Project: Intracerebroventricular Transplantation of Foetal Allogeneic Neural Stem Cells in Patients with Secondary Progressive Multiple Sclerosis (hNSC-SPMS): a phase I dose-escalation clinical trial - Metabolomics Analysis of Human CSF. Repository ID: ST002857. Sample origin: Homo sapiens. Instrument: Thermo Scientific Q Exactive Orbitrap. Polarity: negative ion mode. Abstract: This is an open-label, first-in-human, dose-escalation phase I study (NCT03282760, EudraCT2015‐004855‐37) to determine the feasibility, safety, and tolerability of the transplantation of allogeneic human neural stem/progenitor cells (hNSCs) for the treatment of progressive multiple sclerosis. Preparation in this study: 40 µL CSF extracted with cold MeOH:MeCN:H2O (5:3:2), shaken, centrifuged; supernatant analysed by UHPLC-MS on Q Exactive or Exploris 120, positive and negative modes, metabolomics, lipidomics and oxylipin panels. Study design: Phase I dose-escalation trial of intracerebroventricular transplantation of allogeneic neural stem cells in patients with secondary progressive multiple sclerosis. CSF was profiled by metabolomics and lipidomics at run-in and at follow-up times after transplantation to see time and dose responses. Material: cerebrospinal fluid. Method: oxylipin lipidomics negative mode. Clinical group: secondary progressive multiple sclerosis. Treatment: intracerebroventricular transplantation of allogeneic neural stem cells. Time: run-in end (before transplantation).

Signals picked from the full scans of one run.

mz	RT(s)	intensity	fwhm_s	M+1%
265.1558	370	2.3e4	7	-
233.1292	370	2.2e4	15	-
113.0231	370	2.2e4	20	-
226.0982	370	1.9e4	4	-
226.1444	370	1.9e4	2	-
205.0613	371	2.2e4	15	-
196.0511	371	2.1e4	14	-
153.0295	371	2.0e4	18	-
100.9322	371	2.0e4	3	-
159.0402	371	2.4e4	4	-
234.0880	371	2.6e4	27	-
114.0741	371	2.3e4	4	-
212.1035	371	2.2e4	7	-
231.1134	371	2.0e4	7	-
202.1079	372	2.1e4	3	-
132.0321	372	2.2e4	8	-
224.0935	372	2.0e4	12	-
155.0897	373	2.6e4	23	-
267.1352	373	2.4e4	9	-
214.1084	373	2.3e4	4	-
256.1301	373	2.3e4	8	-
190.0866	373	2.0e4	3	-
210.1130	374	2.7e4	34	-
156.0194	374	2.2e4	3	-
168.0194	374	2.0e4	2	-
258.1247	374	1.9e4	5	-
177.0409	376	2.0e4	8	-
242.0933	376	1.8e4	6	-
257.1044	377	2.4e4	24	-
435.0820	377	2.0e4	10	-
497.0927	377	1.9e4	2	-
226.0982	378	2.2e4	10	-
223.0730	378	1.9e4	4	-
202.0729	378	2.4e4	19	-
224.1035	378	2.3e4	10	-
172.0382	378	2.2e4	10	-
142.0147	379	2.2e4	8	-
214.1086	379	1.8e4	2	-
170.1177	379	2.5e4	6	-
171.0431	379	2.4e4	20	-
265.1557	379	2.1e4	3	-
168.0194	379	1.9e4	3	-
511.2337	379	2.6e4	45	-
189.0411	379	2.4e4	21	-
121.0224	379	1.9e4	4	-
225.1604	380	2.4e4	16	-
411.1582	380	2.0e4	4	-
225.0885	380	2.4e4	20	-
114.0741	380	1.8e4	3	-
233.0928	381	2.2e4	10	-
126.0185	382	2.5e4	44	-
208.0974	382	2.3e4	27	-
192.0847	382	1.9e4	4	-
265.1558	383	2.0e4	3	-
213.1240	383	2.0e4	4	-
256.1301	383	2.0e4	9	-
146.0463	384	2.2e4	12	-
196.0720	385	2.8e4	15	-
150.0118	385	2.2e4	5	-
258.1248	385	2.0e4	4	-
162.0188	385	2.1e4	8	-
141.0297	385	2.1e4	6	-
226.0238	386	2.4e4	21	-
160.0616	386	2.6e4	13	-
226.1194	386	2.0e4	3	-
192.0848	387	1.9e4	4	-
189.0851	387	1.9e4	9	-
170.1177	387	2.4e4	6	-
168.0194	387	2.2e4	11	-
108.0077	387	2.2e4	37	-
132.0321	387	2.0e4	4	-
114.0741	388	2.0e4	5	-
150.0118	388	1.9e4	6	-
145.0585	389	2.7e4	24	-
229.0728	389	2.6e4	23	-
202.1079	389	2.2e4	12	-
190.0865	389	1.9e4	6	-
278.1511	389	1.9e4	4	-
215.0570	389	2.4e4	17	-
253.1194	389	2.4e4	20	-
161.0539	389	2.1e4	10	-
191.1011	389	2.1e4	7	-
201.0664	390	2.6e4	38	-
258.1248	390	2.2e4	4	-
166.0693	390	1.9e4	4	-
155.0896	390	2.4e4	17	-
233.1292	390	2.1e4	17	-
225.1604	390	2.1e4	4	-
187.9411	391	2.5e4	18	-
171.0431	391	2.0e4	12	-
119.0432	391	2.4e4	48	-
193.0724	391	2.1e4	11	-
249.9781	391	1.9e4	3	-
239.1035	391	1.9e4	2	-
136.0756	391	1.8e4	4	-
214.1085	392	1.9e4	6	-
202.1079	393	2.3e4	2	-
212.1036	393	2.0e4	14	-
263.1514	393	2.7e4	51	-
174.0412	393	2.5e4	24	-
